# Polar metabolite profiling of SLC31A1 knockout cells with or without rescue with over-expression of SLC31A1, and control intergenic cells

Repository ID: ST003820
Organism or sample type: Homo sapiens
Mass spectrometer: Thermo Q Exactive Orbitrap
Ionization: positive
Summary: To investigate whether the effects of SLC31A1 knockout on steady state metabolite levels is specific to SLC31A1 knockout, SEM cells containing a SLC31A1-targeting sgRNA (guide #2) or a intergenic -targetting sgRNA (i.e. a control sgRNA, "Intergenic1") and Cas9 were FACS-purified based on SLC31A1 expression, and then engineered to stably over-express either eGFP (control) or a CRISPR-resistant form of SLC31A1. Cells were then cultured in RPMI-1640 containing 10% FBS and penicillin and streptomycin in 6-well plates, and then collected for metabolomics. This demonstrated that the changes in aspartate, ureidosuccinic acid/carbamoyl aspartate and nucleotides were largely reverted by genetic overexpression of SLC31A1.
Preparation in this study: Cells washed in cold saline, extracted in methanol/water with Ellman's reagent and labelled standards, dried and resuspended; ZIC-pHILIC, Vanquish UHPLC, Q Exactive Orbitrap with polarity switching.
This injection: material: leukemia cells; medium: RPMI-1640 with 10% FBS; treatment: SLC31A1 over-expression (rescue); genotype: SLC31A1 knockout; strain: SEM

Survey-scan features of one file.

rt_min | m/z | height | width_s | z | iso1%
2.99 | 89.071 | 7.6e5 | 14 | - | -
2.99 | 178.097 | 7.5e5 | 16 | - | -
2.99 | 194.104 | 7.1e5 | 13 | - | -
2.99 | 161.082 | 7.1e5 | 24 | - | -
2.99 | 169.108 | 6.6e5 | 27 | - | -
2.99 | 188.093 | 6.4e5 | 54 | - | -
2.99 | 232.119 | 6.4e5 | 16 | - | -
2.99 | 208.119 | 6.1e5 | 21 | - | -
2.99 | 156.076 | 5.7e5 | 11 | - | -
2.99 | 141.077 | 5.7e5 | 22 | - | -
2.99 | 259.130 | 5.3e5 | 10 | - | -
2.99 | 217.093 | 5.1e5 | 19 | - | -
2.99 | 180.113 | 4.1e5 | 16 | - | -
2.99 | 197.103 | 4.0e5 | 18 | - | -
2.99 | 247.130 | 3.7e5 | 13 | - | -
2.99 | 469.188 | 3.7e5 | 48 | - | -
2.99 | 241.119 | 3.7e5 | 24 | - | -
2.99 | 113.082 | 3.6e5 | 19 | - | -
2.99 | 204.087 | 3.5e5 | 24 | - | -
2.99 | 228.124 | 3.5e5 | 13 | - | -
2.99 | 246.135 | 3.4e5 | 18 | - | -
2.99 | 173.082 | 3.3e5 | 49 | - | -
2.99 | 223.119 | 3.3e5 | 16 | - | -
2.99 | 183.124 | 3.2e5 | 24 | - | -
2.99 | 217.108 | 3.2e5 | 18 | - | -
2.99 | 240.142 | 3.2e5 | 73 | - | -
2.99 | 415.145 | 3.1e5 | 45 | - | -
2.99 | 198.087 | 2.9e5 | 14 | - | -
2.99 | 162.102 | 2.9e5 | 32 | - | -
2.99 | 400.244 | 2.7e5 | 86 | - | -
2.99 | 108.068 | 2.7e5 | 14 | - | -
2.99 | 231.135 | 2.6e5 | 19 | - | -
2.99 | 514.932 | 2.6e5 | 26 | - | -
2.99 | 102.055 | 2.5e5 | 46 | - | -
2.99 | 189.123 | 2.5e5 | 105 | - | -
2.99 | 83.063 | 2.4e5 | 6 | - | -
2.99 | 166.086 | 2.4e5 | 26 | - | -
2.99 | 129.139 | 2.4e5 | 22 | - | -
2.99 | 142.061 | 2.4e5 | 14 | - | -
2.99 | 257.150 | 2.3e5 | 14 | - | -
2.99 | 242.175 | 2.1e5 | 37 | - | -
2.99 | 200.093 | 2.0e5 | 11 | - | -
2.99 | 153.102 | 1.9e5 | 24 | - | -
2.99 | 74.079 | 1.8e5 | 19 | - | -
3.02 | 313.123 | 2.4e6 | 24 | 1 | 10
3.02 | 431.037 | 2.1e6 | 21 | 1 | 18
3.02 | 246.170 | 1.4e6 | 32 | - | -
3.02 | 310.049 | 1.2e6 | 27 | - | -
3.02 | 259.115 | 1.2e6 | 38 | - | -
3.02 | 387.171 | 9.8e5 | 32 | - | -
3.02 | 146.165 | 9.7e5 | 66 | - | -
3.02 | 307.038 | 7.3e5 | 19 | - | -
3.02 | 180.077 | 5.5e5 | 18 | - | -
3.02 | 152.047 | 4.7e5 | 152 | - | -
3.02 | 243.134 | 4.4e5 | 53 | - | -
3.02 | 431.385 | 3.7e5 | 69 | - | -
3.02 | 269.099 | 3.0e5 | 89 | - | -
3.02 | 187.144 | 2.9e5 | 70 | - | -
3.02 | 127.032 | 2.8e5 | 10 | - | -
3.02 | 212.055 | 2.8e5 | 21 | - | -
3.02 | 227.066 | 2.6e5 | 18 | - | -
3.02 | 84.044 | 2.3e5 | 8 | - | -
3.02 | 279.159 | 2.2e5 | 53 | - | -
3.02 | 354.076 | 2.1e5 | 27 | - | -
3.02 | 314.181 | 2.1e5 | 11 | - | -
3.02 | 89.107 | 1.9e5 | 22 | - | -
3.04 | 88.076 | 1.3e6 | 112 | - | -
3.04 | 385.169 | 8.7e5 | 64 | - | -
3.04 | 101.017 | 5.0e5 | 8 | - | -
3.04 | 145.043 | 4.7e5 | 14 | - | -
3.04 | 189.113 | 4.0e5 | 18 | - | -
3.04 | 284.934 | 3.6e5 | 50 | - | -
3.04 | 336.199 | 2.8e5 | 13 | - | -
3.04 | 119.060 | 2.3e5 | 24 | - | -
3.04 | 134.081 | 2.1e5 | 11 | - | -
3.04 | 352.060 | 1.9e5 | 19 | - | -
3.04 | 90.091 | 1.8e5 | 50 | - | -
3.04 | 329.097 | 1.8e5 | 8 | - | -
3.07 | 139.050 | 5.3e5 | 14 | - | -
3.07 | 248.078 | 4.1e5 | 16 | - | -
3.07 | 261.121 | 3.2e5 | 59 | - | -
3.07 | 761.994 | 2.6e5 | 22 | - | -
3.07 | 123.060 | 1.9e5 | 6 | - | -
3.10 | 167.093 | 1.5e6 | 21 | - | -
3.10 | 72.081 | 5.1e5 | 91 | - | -
3.10 | 543.236 | 3.1e5 | 38 | - | -
3.10 | 188.128 | 2.5e5 | 78 | - | -
3.10 | 513.229 | 2.5e5 | 26 | - | -
3.10 | 155.118 | 2.0e5 | 10 | - | -
3.10 | 247.173 | 2.0e5 | 14 | - | -
3.12 | 113.107 | 2.3e6 | 98 | - | -
3.12 | 349.111 | 7.8e5 | 26 | - | -
3.12 | 324.065 | 6.7e5 | 32 | - | -
3.12 | 352.321 | 5.7e5 | 134 | - | -
3.12 | 90.055 | 3.8e5 | 22 | - | -
3.12 | 595.242 | 2.6e5 | 14 | - | -
3.12 | 245.099 | 2.1e5 | 13 | - | -
3.12 | 213.087 | 2.0e5 | 50 | - | -
3.12 | 160.087 | 1.9e5 | 16 | - | -
3.12 | 200.083 | 1.6e5 | 14 | - | -
3.12 | 436.062 | 1.6e5 | 35 | - | -
3.15 | 191.093 | 9.5e5 | 27 | - | -
3.15 | 238.107 | 9.4e5 | 37 | - | -
3.15 | 157.097 | 4.9e5 | 29 | - | -
3.15 | 154.044 | 3.1e5 | 16 | - | -
3.15 | 311.107 | 3.0e5 | 16 | - | -
3.15 | 459.204 | 2.6e5 | 42 | - | -
3.15 | 156.102 | 1.6e5 | 16 | - | -
3.18 | 170.092 | 1.1e6 | 26 | - | -
3.18 | 233.915 | 3.7e5 | 16 | - | -
3.18 | 235.913 | 3.1e5 | 21 | - | -
3.18 | 263.096 | 2.4e5 | 14 | - | -
3.18 | 103.955 | 1.9e5 | 19 | - | -
3.18 | 231.119 | 1.7e5 | 11 | - | -
3.20 | 239.175 | 1.7e6 | 22 | 1 | 14
3.20 | 120.065 | 9.9e5 | 18 | - | -
3.20 | 247.094 | 5.7e5 | 35 | - | -
3.20 | 145.097 | 5.0e5 | 30 | - | -
3.20 | 192.087 | 3.7e5 | 16 | - | -
3.20 | 372.032 | 3.5e5 | 37 | - | -
3.20 | 177.077 | 3.0e5 | 57 | - | -
3.20 | 504.888 | 2.5e5 | 21 | - | -
3.20 | 156.991 | 2.0e5 | 13 | - | -
3.20 | 273.253 | 1.8e5 | 22 | - | -
3.20 | 415.211 | 1.6e5 | 13 | - | -
3.23 | 132.102 | 1.5e6 | 134 | - | -
3.23 | 355.063 | 1.1e6 | 18 | 1 | 24
3.23 | 156.065 | 7.0e5 | 37 | - | -
3.23 | 529.234 | 5.4e5 | 26 | - | -
3.23 | 179.104 | 5.2e5 | 21 | - | -
3.23 | 284.197 | 5.1e5 | 56 | - | -
3.23 | 250.093 | 4.4e5 | 16 | - | -
3.23 | 511.210 | 4.3e5 | 30 | - | -
3.23 | 385.156 | 4.3e5 | 27 | - | -
3.23 | 551.216 | 2.9e5 | 18 | - | -
3.23 | 479.184 | 2.6e5 | 16 | - | -
3.23 | 601.266 | 2.2e5 | 41 | - | -
3.23 | 280.038 | 2.1e5 | 14 | - | -
3.23 | 239.111 | 1.8e5 | 14 | - | -
3.23 | 211.169 | 1.7e5 | 18 | - | -
3.26 | 136.087 | 2.2e6 | 35 | 1 | 8
3.26 | 248.134 | 8.0e5 | 35 | - | -
3.26 | 439.177 | 6.7e5 | 27 | - | -
3.26 | 171.149 | 5.7e5 | 30 | - | -
3.26 | 461.254 | 1.6e5 | 16 | - | -
3.28 | 146.081 | 3.1e5 | 19 | - | -
3.28 | 240.107 | 2.1e5 | 10 | - | -
3.28 | 114.068 | 1.9e5 | 10 | - | -
3.28 | 174.149 | 1.8e5 | 32 | - | -
3.28 | 132.065 | 1.6e5 | 13 | - | -
3.31 | 187.071 | 2.4e6 | 19 | 1 | 7
3.31 | 114.074 | 1.8e6 | 13 | - | -
3.31 | 164.067 | 4.3e5 | 29 | - | -
3.31 | 113.067 | 2.0e5 | 10 | - | -
3.31 | 428.276 | 1.9e5 | 26 | - | -
3.34 | 367.145 | 3.3e5 | 24 | - | -
3.34 | 356.149 | 2.5e5 | 22 | - | -
3.36 | 126.103 | 2.3e6 | 8 | - | -
3.36 | 119.081 | 1.3e6 | 13 | - | -
3.36 | 153.113 | 1.3e6 | 6 | - | -
3.36 | 128.118 | 1.3e6 | 6 | - | -
3.36 | 105.066 | 1.9e5 | 8 | - | -
3.42 | 355.145 | 2.0e6 | 24 | - | -
3.42 | 149.071 | 1.1e6 | 16 | - | -
3.42 | 500.984 | 1.7e5 | 6 | - | -
3.44 | 283.112 | 1.3e6 | 21 | - | -
3.44 | 327.048 | 1.2e6 | 18 | 1 | 16
3.44 | 142.050 | 1.0e6 | 19 | - | -
3.44 | 199.071 | 6.2e5 | 37 | - | -
3.44 | 172.116 | 5.3e5 | 144 | - | -
3.44 | 143.154 | 3.8e5 | 109 | - | -
3.44 | 334.150 | 3.5e5 | 21 | - | -
3.44 | 272.110 | 2.9e5 | 35 | - | -
3.44 | 113.017 | 2.8e5 | 14 | - | -
3.44 | 159.076 | 2.5e5 | 56 | - | -
3.44 | 142.620 | 2.3e5 | 32 | - | -
3.44 | 135.055 | 2.2e5 | 16 | - | -
3.44 | 187.108 | 1.8e5 | 19 | - | -
3.47 | 472.916 | 1.0e6 | 22 | 1 | 19
3.47 | 301.137 | 1.0e6 | 86 | - | -
3.47 | 211.080 | 8.2e5 | 14 | - | -
3.47 | 116.071 | 7.5e5 | 25 | - | -
3.47 | 217.104 | 6.8e5 | 21 | - | -
3.47 | 639.025 | 6.2e5 | 16 | - | -
3.47 | 261.130 | 5.2e5 | 21 | - | -
3.47 | 333.163 | 5.1e5 | 41 | - | -
3.47 | 393.065 | 4.7e5 | 16 | - | -
3.47 | 445.202 | 3.5e5 | 29 | - | -
3.47 | 346.079 | 2.7e5 | 8 | - | -
3.47 | 212.103 | 2.5e5 | 41 | - | -
3.47 | 313.176 | 2.5e5 | 93 | - | -
3.47 | 272.060 | 2.4e5 | 11 | - | -
3.47 | 532.015 | 2.3e5 | 19 | - | -
3.47 | 131.027 | 2.2e5 | 8 | - | -
3.47 | 488.890 | 2.0e5 | 25 | 3 | 104
3.47 | 530.011 | 1.9e5 | 10 | - | -
3.50 | 114.066 | 8.6e5 | 40 | - | -
3.50 | 336.109 | 4.6e5 | 71 | - | -
3.50 | 585.016 | 3.9e5 | 21 | - | -
3.50 | 602.043 | 3.2e5 | 11 | - | -
